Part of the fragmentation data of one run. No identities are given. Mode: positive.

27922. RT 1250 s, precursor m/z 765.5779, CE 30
97.956 85
102.127 999
103.131 150
532.459 86
690.983 81

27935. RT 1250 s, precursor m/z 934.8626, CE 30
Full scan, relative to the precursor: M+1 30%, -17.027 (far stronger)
102.127 999
103.131 190
577.476 108
727.311 109

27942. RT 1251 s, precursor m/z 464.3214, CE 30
51.661 240
63.378 248
72.668 260
74.096 999
88.112 582
102.128 425
111.305 243
111.315 243
114.649 266

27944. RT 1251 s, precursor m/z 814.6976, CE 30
184.074 549
761.777 245
796.627 265
814.699 999

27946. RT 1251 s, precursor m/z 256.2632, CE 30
58.065 129
86.552 143
100.777 145
129.916 167
194.329 182
256.263 999

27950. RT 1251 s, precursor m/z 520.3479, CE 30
69.044 309
79.064 357
88.112 999
102.127 922

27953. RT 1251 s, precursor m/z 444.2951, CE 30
59.069 488
88.112 999
102.127 821
106.003 403
148.936 440
274.232 488

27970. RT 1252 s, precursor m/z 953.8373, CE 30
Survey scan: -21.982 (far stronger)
177.750 709
741.646 999

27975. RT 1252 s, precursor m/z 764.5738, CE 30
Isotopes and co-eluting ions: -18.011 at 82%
102.128 999
667.807 59

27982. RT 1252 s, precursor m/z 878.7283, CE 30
95.085 385
591.532 327
722.276 259
878.729 999

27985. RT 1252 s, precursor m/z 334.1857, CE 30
79.636 841
112.548 897
155.005 999
284.993 826

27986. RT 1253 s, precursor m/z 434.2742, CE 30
88.112 999
174.135 384
193.066 345
296.364 323
431.761 334

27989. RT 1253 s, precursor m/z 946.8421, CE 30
102.127 999
103.131 185
118.908 20
258.267 22
797.379 20
803.387 22

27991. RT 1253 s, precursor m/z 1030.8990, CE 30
157.554 944
172.851 983
202.643 813
926.002 999

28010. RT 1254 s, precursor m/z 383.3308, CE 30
56.556 194
102.674 191
104.209 241
115.002 192
127.457 174
318.768 221
383.330 999

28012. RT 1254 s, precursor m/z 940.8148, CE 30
117.070 808
131.084 657
616.539 999
617.546 955
619.559 828
640.541 874

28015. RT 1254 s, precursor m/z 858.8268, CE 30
95.085 729
97.101 454
109.101 311
121.101 465
135.117 303
250.253 999
573.487 553
575.497 719
576.513 362

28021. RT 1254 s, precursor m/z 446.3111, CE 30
85.211 290
88.112 999
102.128 680

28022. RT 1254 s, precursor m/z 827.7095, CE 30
130.039 189
168.995 176
169.045 166
184.073 236
498.820 155
535.708 161
827.711 999

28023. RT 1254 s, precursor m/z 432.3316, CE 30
50.069 354
88.062 364
88.112 999
89.976 409
99.965 381
102.127 636
121.922 388
133.938 374
304.053 371
328.720 412
352.745 438

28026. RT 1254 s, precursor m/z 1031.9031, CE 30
180.526 999
181.245 988
500.662 865
506.601 819

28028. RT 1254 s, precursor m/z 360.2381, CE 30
51.180 315
59.488 310
60.311 353
67.177 326
88.112 999
94.568 348
102.624 372
103.731 341
119.170 336
267.538 365

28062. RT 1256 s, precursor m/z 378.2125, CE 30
55.746 770
56.728 883
69.678 773
85.390 924
91.716 952
101.566 806
107.546 999
126.959 772
173.430 792
225.053 805

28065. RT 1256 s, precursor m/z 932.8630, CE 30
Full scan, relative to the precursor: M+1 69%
102.127 999

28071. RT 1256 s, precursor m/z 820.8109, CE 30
102.127 999
184.074 332
497.180 190
535.473 912
549.493 271
561.489 257
575.506 425

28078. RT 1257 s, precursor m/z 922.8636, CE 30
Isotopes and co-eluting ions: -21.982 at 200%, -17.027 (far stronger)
102.128 999
103.131 313
228.970 178
287.235 195
505.047 187
603.540 294

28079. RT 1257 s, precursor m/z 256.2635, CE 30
54.165 135
67.870 122
71.458 127
72.852 122
75.623 122
175.602 142
194.010 166
256.263 999

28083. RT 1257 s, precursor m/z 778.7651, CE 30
88.112 999
102.127 275
116.144 763
418.005 280
448.668 265

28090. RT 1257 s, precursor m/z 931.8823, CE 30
102.127 999

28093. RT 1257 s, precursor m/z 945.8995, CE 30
102.127 999
103.131 104

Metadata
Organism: Caenorhabditis elegans
Instrument: Thermo Orbitrap ID-X Tribrid
Run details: time: day 1 adult; material: whole worms (day 1 adults); method: positive mode lipidomics, C18; genotype: wild type; medium: NGM plates with OP50, 51 mM NaCl; sample source: C.Elegans tissue
Project: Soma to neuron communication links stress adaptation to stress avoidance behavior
